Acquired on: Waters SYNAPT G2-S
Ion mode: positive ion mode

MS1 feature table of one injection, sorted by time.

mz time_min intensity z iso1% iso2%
839.244 2.24 1.8e3 2 70 -
360.076 2.24 1.6e3 - - -
272.063 2.24 8.8e2 - - -
353.090 2.24 8.4e2 - - -
159.066 2.24 8.1e2 - - -
382.080 2.24 7.7e2 - - -
143.032 2.24 7.6e2 - - -
842.251 2.32 3.3e3 2 85 -
361.093 2.32 2.6e3 - - -
757.198 2.32 2.1e3 1 53 23
127.039 2.32 1.3e3 - - -
221.018 2.32 1.3e3 - - -
380.604 2.32 1.2e3 - - -
398.075 2.32 1.1e3 - - -
191.039 2.32 1.1e3 - - -
332.581 2.32 1.0e3 2 50 -
163.061 2.32 9.2e2 - - -
305.082 2.32 7.9e2 - - -
128.071 2.32 6.3e2 - - -
193.930 2.32 6.1e2 - - -
127.123 2.32 6.0e2 - - -
352.087 2.32 6.0e2 - - -
126.022 2.32 5.4e2 - - -
268.909 2.32 5.1e2 - - -
110.060 2.32 4.7e2 - - -
134.942 2.32 3.4e2 - - -
136.040 2.38 6.4e3 - - -
390.093 2.38 5.1e3 2 29 -
347.089 2.38 3.9e3 2 26 -
819.170 2.38 3.9e3 1 34 -
175.048 2.38 3.9e3 - - -
305.576 2.38 3.3e3 - - -
281.566 2.38 2.3e3 2 48 -
829.123 2.38 2.2e3 1 33 -
154.050 2.38 2.1e3 - - -
841.153 2.38 2.0e3 1 43 -
308.572 2.38 1.5e3 - - -
408.092 2.38 1.5e3 - - -
190.934 2.38 1.1e3 - - -
381.589 2.38 8.4e2 - - -
265.025 2.38 8.2e2 - - -
151.923 2.38 8.1e2 - - -
413.264 2.38 7.4e2 - - -
509.145 2.38 6.7e2 - - -
135.003 2.38 5.6e2 - - -
205.002 2.38 5.3e2 - - -
380.100 2.46 6.1e3 - - -
813.156 2.46 3.9e3 1 35 -
223.108 2.46 3.5e3 - - -
388.108 2.46 2.9e3 2 32 -
828.119 2.46 2.5e3 - - -
314.582 2.46 2.5e3 - - -
835.142 2.46 1.8e3 - - -
407.082 2.46 1.3e3 - - -
156.042 2.46 1.0e3 - - -
245.160 2.46 1.0e3 - - -
386.100 2.46 9.3e2 - - -
274.090 2.46 9.3e2 - - -
173.081 2.46 7.3e2 - - -
215.971 2.46 6.6e2 - - -
162.076 2.46 6.6e2 - - -
195.912 2.46 6.5e2 - - -
182.080 2.46 6.4e2 - - -
272.196 2.46 6.0e2 - - -
191.940 2.46 5.9e2 - - -
423.081 2.52 8.6e3 - - -
236.078 2.52 7.9e3 - - -
153.066 2.52 7.3e3 - - -
291.104 2.52 7.2e3 - - -
232.154 2.52 7.1e3 1 15 -
439.046 2.52 5.1e3 1 29 43
445.065 2.52 4.0e3 - - -
199.058 2.52 2.8e3 - - -
178.073 2.52 2.3e3 - - -
313.085 2.52 1.8e3 - - -
248.993 2.52 1.6e3 - - -
296.079 2.52 1.0e3 - - -
252.070 2.52 9.2e2 - - -
290.207 2.52 7.8e2 - - -
167.917 2.52 6.1e2 - - -
167.118 2.58 1.2e3 - - -
315.111 2.58 1.1e3 - - -
144.981 2.58 5.9e2 - - -
185.960 2.58 5.8e2 - - -
158.997 2.58 4.9e2 - - -
198.970 2.58 4.3e2 - - -
322.065 2.66 4.3e3 - - -
202.107 2.66 3.5e3 - - -
112.112 2.66 2.8e3 - - -
146.165 2.66 1.3e3 - - -
136.931 2.66 1.1e3 - - -
342.131 2.66 9.8e2 - - -
130.142 2.66 4.2e2 - - -
329.024 2.72 3.6e3 - - -
181.010 2.72 2.2e3 - - -
191.085 2.72 1.8e3 - - -
633.182 2.72 1.5e3 - - -
176.069 2.72 7.9e2 - - -
375.022 2.72 5.9e2 - - -
272.968 2.72 5.8e2 - - -
239.159 2.72 4.4e2 - - -
175.002 2.80 5.4e3 - - -
140.068 2.80 3.6e3 - - -
191.973 2.80 3.3e3 - - -
192.980 2.80 1.7e3 - - -
691.152 2.80 1.4e3 - - -
275.993 2.80 1.3e3 - - -
190.965 2.80 1.2e3 - - -
207.967 2.80 9.1e2 - - -
396.035 2.80 9.0e2 - - -
720.136 2.80 8.7e2 - - -
267.988 2.80 7.4e2 - - -
291.698 2.80 5.3e2 - - -
581.130 2.86 1.0e4 1 28 -
574.159 2.86 9.9e3 - - -
220.998 2.86 9.9e3 1 9 -
621.118 2.86 9.3e3 1 29 -
262.986 2.86 7.7e3 - - -
591.084 2.86 7.6e3 - - -
742.198 2.86 6.8e3 1 37 -
327.595 2.86 6.1e3 2 31 -
603.112 2.86 5.6e3 - - -
174.993 2.86 5.5e3 - - -
249.978 2.86 4.8e3 - - -
537.166 2.86 4.3e3 - - -
327.003 2.86 3.6e3 - - -
120.020 2.86 3.4e3 - - -
353.040 2.86 3.3e3 - - -
156.019 2.86 3.2e3 - - -
525.141 2.86 3.1e3 - - -
454.040 2.86 2.7e3 - - -
208.975 2.86 2.2e3 - - -
236.970 2.86 1.8e3 - - -
371.602 2.86 1.7e3 - - -
707.090 2.86 1.5e3 - - -
323.006 2.86 1.5e3 - - -
452.249 2.86 1.5e3 - - -
689.060 2.86 1.5e3 - - -
349.116 2.86 1.4e3 - - -
643.099 2.86 1.4e3 - - -
321.998 2.86 1.4e3 - - -
599.088 2.86 1.2e3 - - -
664.113 2.86 1.1e3 - - -
627.064 2.86 9.5e2 - - -
632.319 2.86 9.2e2 - - -
205.021 2.86 9.1e2 - - -
225.978 2.86 8.8e2 - - -
613.069 2.86 8.7e2 - - -
221.982 2.86 8.2e2 - - -
137.314 2.86 7.5e2 - - -
325.007 2.86 6.5e2 - - -
451.123 2.86 6.1e2 - - -
710.096 2.86 5.9e2 - - -
135.031 2.94 4.3e3 - - -
322.055 2.94 3.1e3 - - -
500.247 2.94 1.1e3 - - -
532.176 3.00 4.3e3 - - -
438.195 3.00 2.5e3 - - -
456.205 3.00 1.1e3 - - -
610.089 3.06 9.9e3 1 21 -
550.160 3.06 6.2e3 - - -
203.052 3.06 5.5e3 - - -
833.249 3.06 4.5e3 1 29 -
347.094 3.06 4.4e3 - - -
509.146 3.06 4.4e3 - - -
314.183 3.06 3.9e3 - - -
292.201 3.06 2.9e3 - - -
370.052 3.06 2.9e3 - - -
626.056 3.06 2.4e3 - - -
542.065 3.06 2.3e3 - - -
524.055 3.06 2.2e3 - - -
528.159 3.06 2.0e3 - - -
507.256 3.06 1.6e3 2 60 -
508.757 3.06 1.3e3 2 68 -
194.117 3.06 1.3e3 - - -
364.120 3.06 1.2e3 - - -
688.107 3.06 1.2e3 - - -
539.326 3.06 9.5e2 - - -
147.045 3.06 8.6e2 - - -
450.017 3.06 8.4e2 - - -
442.129 3.06 7.6e2 - - -
649.103 3.06 7.5e2 - - -
171.150 3.06 6.0e2 - - -
149.023 3.06 5.6e2 - - -
389.131 3.14 5.0e3 - - -
499.114 3.14 4.9e3 - - -
426.155 3.14 4.1e3 1 30 -
404.173 3.14 3.4e3 - - -
666.129 3.14 2.9e3 - - -
247.107 3.14 2.9e3 - - -
360.184 3.14 1.7e3 - - -
385.715 3.14 1.3e3 - - -
543.130 3.14 1.2e3 - - -
229.097 3.14 1.2e3 - - -
444.726 3.14 8.0e2 2 66 -
325.055 3.14 7.2e2 - - -
274.187 3.14 4.5e2 - - -
149.060 3.20 5.4e3 - - -
294.144 3.20 5.4e3 - - -
194.067 3.20 1.8e3 - - -
671.193 3.20 1.7e3 - - -
488.243 3.20 1.7e3 - - -
147.077 3.20 1.5e3 - - -
349.139 3.20 1.3e3 - - -
216.049 3.20 1.2e3 - - -
361.200 3.20 7.1e2 - - -
615.172 3.28 1.0e4 - - -
173.128 3.28 8.7e3 - - -
328.695 3.28 7.6e3 2 39 -
175.008 3.28 6.3e3 - - -
593.191 3.28 5.0e3 - - -
131.050 3.28 3.7e3 - - -
204.033 3.28 3.5e3 - - -
119.072 3.28 3.2e3 - - -
250.038 3.28 2.2e3 - - -
226.024 3.28 1.9e3 - - -
267.133 3.28 1.8e3 - - -
107.049 3.28 1.6e3 - - -
228.121 3.28 1.6e3 - - -
190.045 3.28 1.4e3 - - -
580.317 3.28 1.3e3 2 73 -
510.260 3.28 7.3e2 - - -
591.307 3.28 7.0e2 - - -
217.104 3.34 7.9e3 - - -
439.225 3.34 3.4e3 - - -
161.072 3.34 2.5e3 - - -
190.047 3.34 2.0e3 - - -
387.214 3.34 1.5e3 - - -
635.280 3.34 1.1e3 - - -
175.119 3.34 1.0e3 - - -
701.377 3.34 7.8e2 - - -
322.184 3.34 7.4e2 - - -
486.061 3.42 8.7e3 1 16 -
476.274 3.42 6.7e3 - - -
252.072 3.42 6.5e3 - - -
310.175 3.42 4.3e3 1 27 -
487.266 3.42 3.8e3 - - -
377.274 3.42 3.3e3 1 22 -
498.257 3.42 3.0e3 - - -
232.083 3.42 2.3e3 - - -
283.139 3.42 2.2e3 - - -
129.103 3.42 2.1e3 - - -
385.254 3.42 1.2e3 - - -
436.126 3.42 9.6e2 - - -
496.244 3.42 9.3e2 - - -
254.160 3.42 8.8e2 - - -
612.296 3.48 8.2e3 1 33 -
412.246 3.48 8.1e3 2 49 -
249.134 3.48 5.5e3 - - -
656.259 3.48 4.8e3 1 27 -
350.217 3.48 4.0e3 - - -
265.129 3.48 2.8e3 - - -
506.733 3.48 1.8e3 - - -
374.209 3.48 1.4e3 - - -
304.161 3.48 1.2e3 - - -
485.253 3.48 1.1e3 - - -
147.113 3.48 8.1e2 - - -
199.071 3.48 5.9e2 - - -
143.073 3.55 7.3e3 - - -
634.278 3.55 4.0e3 - - -
130.065 3.55 3.8e3 - - -
620.159 3.55 3.1e3 - - -
160.076 3.55 3.0e3 - - -
205.097 3.55 2.0e3 - - -
602.302 3.55 1.8e3 - - -
434.229 3.55 1.8e3 - - -
381.211 3.55 1.8e3 - - -
117.070 3.55 1.6e3 - - -
512.204 3.55 7.6e2 - - -
515.290 3.55 6.7e2 - - -
102.014 3.55 6.3e2 - - -
450.015 3.55 6.1e2 - - -
159.092 3.63 8.0e3 - - -
132.081 3.63 6.1e3 - - -
243.043 3.63 6.0e3 - - -
142.065 3.63 6.0e3 - - -
351.683 3.63 3.7e3 2 27 -
117.058 3.63 3.0e3 - - -
468.243 3.63 2.6e3 1 37 -
265.033 3.63 2.4e3 - - -
425.202 3.63 1.4e3 - - -
215.139 3.63 9.8e2 - - -
460.172 3.63 9.3e2 - - -
423.738 3.63 7.9e2 - - -
350.120 3.69 7.7e3 - - -
292.117 3.69 6.7e3 - - -
317.092 3.69 6.3e3 - - -
283.122 3.69 6.2e3 - - -
281.106 3.69 6.0e3 - - -
185.098 3.69 5.0e3 - - -
339.192 3.69 3.9e3 - - -
186.105 3.69 3.9e3 - - -
380.193 3.69 2.8e3 - - -
245.059 3.69 2.7e3 - - -
110.072 3.69 2.2e3 - - -
578.301 3.69 2.2e3 - - -
305.084 3.69 2.1e3 - - -
122.071 3.69 1.2e3 - - -
151.922 3.69 1.0e3 - - -
123.079 3.69 1.0e3 - - -
155.082 3.69 9.1e2 - - -
363.162 3.69 8.0e2 - - -
141.959 3.69 5.8e2 - - -
563.219 3.77 8.5e3 1 33 11
557.250 3.77 3.2e3 2 52 -
427.731 3.77 2.4e3 2 61 -
124.087 3.77 2.2e3 - - -
385.715 3.77 2.1e3 2 55 -
585.201 3.77 1.9e3 - - -
272.170 3.77 1.7e3 - - -
233.087 3.77 1.6e3 - - -
543.537 3.77 1.5e3 - - -
633.290 3.77 9.4e2 - - -
143.118 3.77 7.8e2 - - -
493.267 3.77 7.7e2 - - -
475.237 3.77 7.6e2 - - -
519.265 3.77 5.3e2 - - -
152.057 3.83 7.1e3 - - -
332.169 3.83 2.3e3 - - -
543.280 3.83 1.4e3 - - -
444.242 3.83 9.3e2 - - -
545.282 3.83 7.5e2 - - -
457.240 3.83 6.0e2 - - -
328.694 3.91 6.8e3 2 49 -
159.028 3.91 4.5e3 - - -
276.179 3.91 2.8e3 - - -
472.181 3.91 1.9e3 - - -
275.174 3.91 1.1e3 - - -
476.188 3.91 1.1e3 - - -
185.094 3.91 1.0e3 - - -
464.255 3.91 9.7e2 - - -
214.917 3.91 7.0e2 - - -
580.280 3.91 6.9e2 - - -
614.298 3.91 6.9e2 - - -
314.183 3.97 3.8e3 1 22 -
292.201 3.97 2.6e3 - - -
203.223 3.97 2.0e3 - - -
318.166 3.97 1.7e3 - - -
443.230 3.97 7.2e2 - - -
603.307 3.97 6.8e2 - - -
119.035 4.03 5.2e3 - - -
420.154 4.03 4.1e3 - - -
484.751 4.03 2.1e3 - - -
424.737 4.03 1.7e3 - - -
365.274 4.03 1.4e3 - - -
344.190 4.03 1.2e3 - - -
373.208 4.03 1.2e3 - - -
515.256 4.03 1.0e3 - - -
315.109 4.03 9.8e2 - - -
430.211 4.03 8.9e2 - - -
507.242 4.03 8.6e2 - - -
372.199 4.03 6.7e2 - - -
520.601 4.12 4.0e3 3 117 -
434.222 4.12 2.2e3 - - -
268.004 4.12 1.4e3 - - -
246.023 4.12 1.1e3 - - -
201.123 4.12 9.0e2 - - -
539.720 4.12 8.6e2 2 96 -
480.255 4.12 6.4e2 - - -
317.092 4.18 9.4e3 - - -
185.098 4.18 8.9e3 - - -
186.106 4.18 7.1e3 - - -
407.158 4.18 6.1e3 1 21 -
230.096 4.18 4.1e3 - - -
434.466 4.18 3.6e3 - - -
434.716 4.18 3.4e3 - - -
550.273 4.18 2.4e3 - - -
136.076 4.18 2.1e3 - - -
429.140 4.18 2.1e3 - - -
173.080 4.18 1.7e3 - - -
137.059 4.18 1.7e3 - - -
490.580 4.18 1.7e3 3 80 -
412.708 4.18 1.6e3 - - -
517.739 4.18 1.5e3 - - -
383.229 4.18 1.3e3 - - -
382.727 4.18 1.2e3 - - -
616.303 4.18 1.1e3 - - -
549.942 4.18 1.0e3 - - -
586.275 4.18 8.1e2 - - -
139.988 4.18 7.7e2 - - -
520.930 4.26 4.9e3 3 94 -
578.952 4.26 4.9e3 3 107 -
245.094 4.26 3.7e3 - - -
302.195 4.26 3.6e3 - - -
504.256 4.26 1.3e3 - - -
530.770 4.26 1.1e3 - - -
375.184 4.26 8.1e2 - - -
245.058 4.32 3.7e3 - - -
346.037 4.32 2.8e3 - - -
413.058 4.32 2.7e3 - - -
179.048 4.32 2.4e3 - - -
531.272 4.32 1.5e3 - - -
476.278 4.32 1.0e3 - - -
265.034 4.40 1.8e3 - - -
503.250 4.40 1.1e3 - - -
391.198 4.40 9.8e2 - - -
316.186 4.40 8.8e2 - - -
824.109 4.46 9.4e3 1 37 -
839.072 4.46 8.2e3 1 58 16
243.044 4.46 7.5e3 - - -
